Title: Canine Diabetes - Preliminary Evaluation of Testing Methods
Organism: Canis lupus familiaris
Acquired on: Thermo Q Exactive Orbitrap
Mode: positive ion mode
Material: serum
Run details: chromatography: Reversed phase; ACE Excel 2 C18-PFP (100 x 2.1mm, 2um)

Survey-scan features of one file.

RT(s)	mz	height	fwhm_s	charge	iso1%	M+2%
458	83.0603	1.5e7	3	1	5	-
458	160.0755	1.5e6	2	1	14	-
459	111.0390	1.0e7	4	-	-	-
460	140.0679	1.7e6	5	1	5	-
461	190.0494	1.1e7	2	1	11	1
461	225.1227	7.6e6	2	1	12	1
462	261.1226	1.6e6	2	1	15	-
465	295.1280	1.5e6	2	1	16	3
466	138.0911	1.6e6	3	1	8	-
473	198.1060	2.1e7	2	1	8	-
476	81.5204	9.0e6	34	1	0	3
479	263.1018	1.4e6	3	1	15	3
483	174.1120	4.2e6	2	1	9	1
483	251.1018	1.8e6	2	1	15	-
486	220.1152	5.1e6	2	1	16	1
486	217.0966	3.8e7	2	1	13	1
486	144.0804	3.0e6	2	1	12	1
487	246.1692	2.8e6	2	1	12	2
494	174.1121	3.5e7	2	1	9	1
494	147.5596	5.9e6	2	1	1	2
494	128.1068	5.5e6	2	1	7	-
494	132.1017	4.4e6	2	1	6	-
494	156.1016	4.3e6	2	1	9	-
494	168.0728	2.5e6	2	2	16	-
496	194.0807	3.2e6	2	1	11	1
507	206.0840	8.0e6	2	1	9	4
507	163.5455	2.4e6	2	2	13	-
511	134.0445	1.5e7	2	1	4	1
511	149.5207	6.1e6	2	1	1	2
511	178.0341	3.0e6	2	1	6	-
517	89.5066	1.4e6	6	-	-	-
517	138.0547	1.6e6	2	1	8	-
520	182.1284	2.2e6	2	1	10	-
520	212.1176	4.3e6	2	1	14	1
521	167.0827	1.9e7	2	1	7	-
521	189.0646	1.9e6	2	1	7	2
526	180.1589	1.5e6	3	1	9	-
526	163.1324	1.3e7	3	1	8	1
526	185.1143	1.1e7	3	1	9	1
526	107.0701	1.4e6	3	1	5	-
526	208.0962	2.1e6	2	1	13	1
532	233.0913	1.8e6	2	1	14	-
535	239.0882	2.1e6	3	1	11	2
536	81.5204	1.0e7	194	-	-	-
543	178.0858	9.0e6	2	1	11	1
543	132.0805	2.7e6	2	1	9	-
551	247.1069	2.4e6	2	1	13	3
552	352.1644	3.1e6	2	1	24	3
553	155.0593	2.0e6	2	2	15	-
554	206.0806	3.0e6	2	1	12	1
554	163.5438	1.5e6	2	2	17	-
556	89.5066	1.4e6	1	-	-	-
558	89.5066	1.5e6	1	-	-	-
559	171.1487	1.7e6	2	1	9	-
560	89.5066	1.4e6	2	-	-	-
561	191.1272	3.5e6	3	1	11	-
561	220.0995	2.3e6	2	1	9	5
561	213.1091	3.5e6	3	1	9	1
567	89.5066	1.5e6	3	-	-	-
571	89.5066	1.5e6	3	-	-	-
576	89.5066	1.5e6	2	-	-	-
577	89.5066	1.4e6	1	-	-	-
579	89.5066	1.5e6	2	-	-	-
583	89.5066	1.4e6	4	-	-	-
586	89.5066	1.5e6	2	-	-	-
591	176.0701	1.9e6	2	1	11	-
591	89.5066	1.4e6	4	-	-	-
595	227.1271	2.9e6	2	1	12	1
600	182.0807	9.4e7	2	1	10	1
600	173.5388	1.3e7	3	2	16	-
600	83.0603	1.3e7	3	1	6	-
600	226.0702	9.8e6	2	1	12	1
600	165.0543	7.3e6	2	1	10	1
600	136.0754	5.7e6	2	1	8	-
600	153.0255	3.6e6	3	2	12	-
600	180.0652	3.4e6	2	1	9	-
600	245.0436	1.8e6	2	2	25	-
600	162.0308	1.6e6	2	2	13	-
600	151.5439	1.9e6	3	2	15	-
608	89.5066	1.5e6	2	-	-	-
609	102.0338	6.6e7	291	-	-	-
609	102.5351	5.7e6	291	-	-	-
609	104.0300	1.6e6	284	-	-	-
620	335.2206	2.7e6	2	1	21	3
620	353.2312	2.5e6	2	1	21	4
620	216.6059	2.0e6	2	2	23	-
632	244.1900	3.1e6	2	1	14	2
635	427.2654	1.5e6	2	1	26	4
650	122.5469	9.1e6	251	-	-	-
650	94.0450	1.9e6	306	1	2	-
652	130.0861	1.6e7	2	1	7	-
652	132.1016	1.0e7	2	1	6	-
652	176.0913	7.1e6	2	1	8	1
652	147.0675	2.7e6	2	1	1	2
652	126.5544	2.5e6	2	-	-	-
656	269.1375	4.0e6	2	1	15	2
656	226.1269	1.5e6	2	2	23	-
657	331.2468	4.1e6	2	1	21	3
657	140.0679	1.7e6	10	1	6	-
657	295.2259	1.6e6	2	1	20	2
664	331.2467	6.1e6	2	1	20	3
664	226.1269	1.5e6	2	2	24	-
664	353.2287	1.4e6	2	1	20	-
667	163.1113	6.9e6	2	1	11	-
679	158.1536	1.5e6	2	1	10	-
680	228.1952	1.0e7	15	1	14	1
680	250.1769	8.3e6	14	1	14	-
685	145.0282	2.0e6	2	-	-	-
685	166.0859	6.6e7	2	1	10	1
685	120.0806	9.6e6	2	1	8	-
685	165.5415	8.0e6	2	2	15	-
685	164.0704	2.2e6	2	1	9	-
685	143.5466	1.5e6	2	-	-	-
685	210.0755	5.7e6	2	1	11	2
686	279.0925	3.1e6	2	1	18	2
687	83.0603	1.4e7	5	1	5	-
687	305.1486	3.2e6	2	1	17	2
687	327.1305	1.4e6	2	1	19	-
687	249.0862	3.2e7	2	1	13	1
687	205.0966	2.5e7	2	1	12	1
687	188.0701	7.4e6	2	1	12	-
687	185.0468	3.6e6	2	2	17	-
687	164.5336	2.2e6	2	2	14	-
690	81.5204	7.7e6	15	-	-	-
696	306.2630	5.9e6	3	1	17	2
699	331.2469	4.7e6	3	1	18	3
707	81.5204	6.8e6	69	-	-	-
723	274.2732	6.2e6	2	1	18	2
730	311.1844	1.8e6	2	1	19	3
745	89.5066	1.4e6	1	-	-	-
752	393.2848	1.0e7	2	1	23	3
752	376.2581	7.3e6	2	1	22	3
752	398.2402	6.5e6	3	1	24	3
752	421.3161	1.6e6	3	1	23	4
757	89.5066	1.4e6	6	-	-	-
765	89.5066	1.5e6	5	-	-	-
765	295.1896	6.1e6	2	1	19	2
767	494.3231	2.1e6	5	1	28	5
769	140.0679	1.5e6	15	1	6	-
769	263.1998	1.0e7	2	1	19	2
771	89.5066	1.5e6	3	-	-	-
774	89.5066	1.6e6	2	-	-	-
774	502.2917	2.1e6	2	1	28	5
777	299.2572	1.9e6	2	1	20	3
778	520.3387	8.8e6	3	1	28	6
779	544.3385	9.0e6	2	1	32	6
781	81.5204	3.1e6	8	-	-	-
781	89.5066	1.5e6	3	-	-	-
782	478.2919	4.3e6	2	1	25	5
782	502.2918	2.6e6	2	1	28	6
784	89.5066	1.4e6	1	-	-	-
786	568.3384	2.4e6	3	1	35	7
787	291.6461	2.2e6	3	2	31	-
787	544.3385	2.4e7	2	1	31	6
787	300.6326	2.1e6	3	2	35	-
787	520.3388	4.0e7	3	1	29	5
787	542.3207	1.7e6	4	1	32	-
787	279.6463	3.7e6	3	2	31	-
787	288.6326	3.7e6	3	2	30	-
787	287.6326	1.5e6	3	-	-	-
788	81.5204	2.1e6	3	-	-	-
791	183.0801	2.4e6	3	1	15	-
793	111.5217	3.6e6	73	-	-	-
794	81.5204	2.9e6	14	-	-	-
797	110.0202	1.3e7	190	-	-	-
797	89.5066	1.6e6	3	-	-	-
797	111.5217	3.7e6	4	-	-	-
798	89.5066	1.5e6	1	-	-	-
799	89.5066	1.5e6	1	-	-	-
800	570.3543	1.9e6	3	1	32	6
802	496.3387	7.6e6	3	1	28	5
803	89.5066	1.5e6	3	-	-	-
803	195.1011	1.6e7	3	1	12	1
803	81.5204	2.3e6	2	-	-	-
806	81.5204	2.3e6	3	-	-	-
806	454.2917	2.0e6	3	1	24	5
807	91.5044	1.5e6	79	-	-	-
809	89.5066	1.5e6	4	-	-	-
812	518.3204	2.6e6	5	1	28	-
813	496.3386	5.8e7	3	1	27	5
813	991.6713	1.7e6	2	1	58	16
813	288.1594	1.6e6	4	-	-	-
813	296.1458	1.5e6	4	-	-	-
813	297.1458	2.2e6	4	-	-	-
813	317.6590	2.0e6	4	2	34	-
815	522.3541	2.9e6	3	1	31	6
815	399.2493	7.8e6	2	1	20	3
816	421.2313	1.9e6	2	1	22	-
816	81.5204	1.6e6	4	-	-	-
818	480.3074	1.7e6	3	1	26	5
820	81.5204	1.6e6	7	-	-	-
824	289.6403	1.7e6	4	2	31	-
824	522.3542	2.1e7	4	1	29	6
824	544.3361	1.8e6	4	1	27	-
826	111.5217	3.9e6	28	-	-	-
828	111.5217	4.0e6	2	-	-	-
830	111.5217	4.1e6	2	-	-	-
835	303.2308	1.9e6	2	1	22	2
835	111.5217	4.1e6	4	-	-	-
837	111.5217	4.1e6	1	-	-	-
838	111.5217	4.2e6	2	-	-	-
839	109.5218	5.2e6	264	-	-	-
840	111.5217	4.3e6	1	-	-	-
842	111.5217	4.2e6	2	-	-	-
844	111.5217	4.1e6	2	-	-	-
845	510.3542	2.6e6	4	1	28	5
846	111.5217	4.4e6	2	-	-	-
848	111.5217	4.3e6	3	-	-	-
851	111.5217	4.3e6	1	-	-	-
851	221.1166	2.7e6	2	1	14	1
851	294.2055	1.9e6	2	1	19	3
852	235.1685	2.5e6	2	1	16	1
854	111.5217	4.6e6	4	-	-	-
856	111.5217	4.3e6	1	-	-	-
857	111.5217	4.6e6	2	-	-	-
859	111.5217	4.4e6	4	-	-	-
863	111.5218	4.3e6	4	-	-	-
866	525.3733	2.3e6	5	-	-	-
867	524.3699	7.9e6	5	-	-	-
868	482.3231	3.5e6	3	1	25	5
869	111.5217	4.4e6	4	-	-	-
871	111.5217	4.6e6	3	-	-	-
878	524.3699	6.0e7	5	1	30	5
878	331.6745	2.3e6	5	2	36	-
878	546.3517	2.3e6	5	1	32	-
878	311.1610	2.1e6	6	-	-	-
883	149.0229	1.7e6	2	1	9	-
883	279.1583	4.1e6	2	1	18	2
885	330.3356	2.7e6	4	1	23	3
896	758.5678	1.8e6	181	-	-	-
897	242.2835	2.5e8	5	1	18	1
897	83.0603	2.6e7	10	1	5	-
914	85.0760	1.5e6	1	-	-	-
925	111.5217	4.7e6	53	-	-	-
934	85.0760	1.6e6	1	1	4	-
934	111.5217	4.7e6	11	-	-	-
941	111.5217	4.8e6	5	-	-	-
944	111.5217	4.9e6	4	-	-	-
949	810.5988	5.4e6	130	-	-	-
949	434.2287	4.2e6	88	1	27	6
950	111.5217	5.0e6	5	-	-	-
952	111.5216	4.7e6	2	-	-	-
953	111.5216	4.9e6	1	-	-	-
954	811.6024	2.8e6	128	-	-	-
954	111.5217	4.8e6	1	-	-	-
954	369.3505	2.8e6	74	-	-	-
958	111.5217	5.0e6	4	-	-	-
961	111.5217	5.1e6	3	-	-	-
964	111.5217	4.9e6	1	-	-	-
965	113.0164	3.7e6	207	-	-	-
968	85.0760	1.8e6	1	1	4	-
970	99.5122	2.2e6	285	-	-	-
971	111.5217	5.0e6	11	-	-	-
973	808.5818	2.2e6	6	1	50	-
973	337.1661	2.2e6	4	1	20	37
976	111.5217	5.2e6	4	-	-	-
976	85.0760	2.1e6	1	1	4	-
980	111.5217	5.1e6	3	-	-	-
980	269.2256	3.5e6	3	1	23	3
980	85.0760	1.8e6	1	-	-	-
985	111.5217	5.1e6	2	-	-	-
987	111.5217	4.7e6	2	-	-	-
987	85.0760	2.1e6	1	-	-	-
988	111.5217	4.9e6	2	-	-	-
988	112.5192	2.4e6	207	-	-	-
989	111.5217	5.2e6	3	-	-	-
991	85.0760	1.7e6	1	-	-	-
993	111.5217	5.1e6	1	-	-	-
993	90.5066	5.9e6	207	-	-	-
994	111.5217	5.1e6	1	-	-	-
995	111.5217	5.1e6	2	-	-	-
997	111.5217	5.2e6	1	-	-	-
999	111.5217	5.1e6	4	-	-	-
999	91.5044	2.3e6	207	-	-	-
1003	111.5217	5.5e6	1	-	-	-
1003	111.0202	6.7e7	208	-	-	-
1003	112.0176	2.6e7	208	-	-	-
1004	111.5217	5.1e6	17	-	-	-
1008	786.5989	9.3e6	133	1	48	-
1008	186.9805	2.3e6	140	-	-	-
1009	812.6110	1.9e6	112	-	-	-
1010	338.3406	2.7e6	5	1	26	3
1015	146.9800	2.5e6	42	1	5	-
1015	247.1658	1.5e6	107	-	-	-
1015	184.9851	5.8e6	140	-	-	-
1015	144.9818	5.6e6	51	-	-	-
1015	226.0114	2.1e6	28	1	8	-
1017	131.5333	2.8e7	33	-	-	-
1017	132.5309	1.0e7	33	-	-	-
1017	105.0422	3.2e6	21	1	5	-
1017	132.0352	3.0e6	35	-	-	-
1017	133.5296	1.5e6	30	-	-	-
1018	101.0709	8.0e6	27	-	-	-
1021	113.0707	3.9e7	3	-	-	-
1021	100.0391	1.5e6	2	1	5	-
1021	122.0711	1.9e6	6	-	-	-
1021	109.0758	1.5e6	3	1	8	-
1022	98.0712	1.6e6	4	-	-	-
1022	192.1000	1.5e6	4	-	-	-
1022	124.0867	3.9e7	4	1	6	-
1022	95.0603	2.2e6	6	1	5	7
1022	197.1027	1.8e6	6	1	9	-
1022	96.0681	1.7e6	4	1	6	-
1023	125.0706	1.0e7	4	1	6	-
1023	163.0973	2.7e6	6	-	-	-
1023	138.0659	1.7e6	7	-	-	-
1023	126.0784	1.5e6	5	1	6	-
1023	99.0551	2.5e7	4	1	5	-
1023	153.0892	5.4e6	6	1	7	-
1023	121.0633	2.2e6	10	-	-	-
1024	81.0447	2.6e7	9	-	-	-
1024	176.1051	1.7e7	8	-	-	-
1025	112.0629	6.4e6	9	-	-	-
1025	126.0659	4.9e6	6	1	6	-
1025	84.0555	4.7e6	6	-	-	-
1025	174.0896	1.3e7	7	-	-	-
1026	123.0789	3.7e7	10	1	6	-
1026	82.0524	4.0e6	9	-	-	-
1026	98.0473	3.7e6	7	-	-	-
1026	108.0680	3.4e7	7	1	7	-
1026	107.0603	1.5e7	6	-	-	-
1026	133.0632	8.8e6	6	1	7	-
1026	202.1080	4.9e6	6	1	12	-
1026	147.0787	2.3e6	6	-	-	-
1027	167.0923	1.1e7	5	1	7	-
1027	92.0368	2.2e6	5	1	6	-
1027	149.0818	2.9e7	7	1	7	-
1027	179.0921	1.9e7	8	1	9	-
1027	120.0555	6.7e6	9	-	-	-
1027	177.1084	1.7e6	7	-	-	-
1031	135.0788	3.2e7	7	1	8	-
1031	161.0817	2.5e7	7	1	8	-
1031	94.0524	8.3e6	8	1	6	-
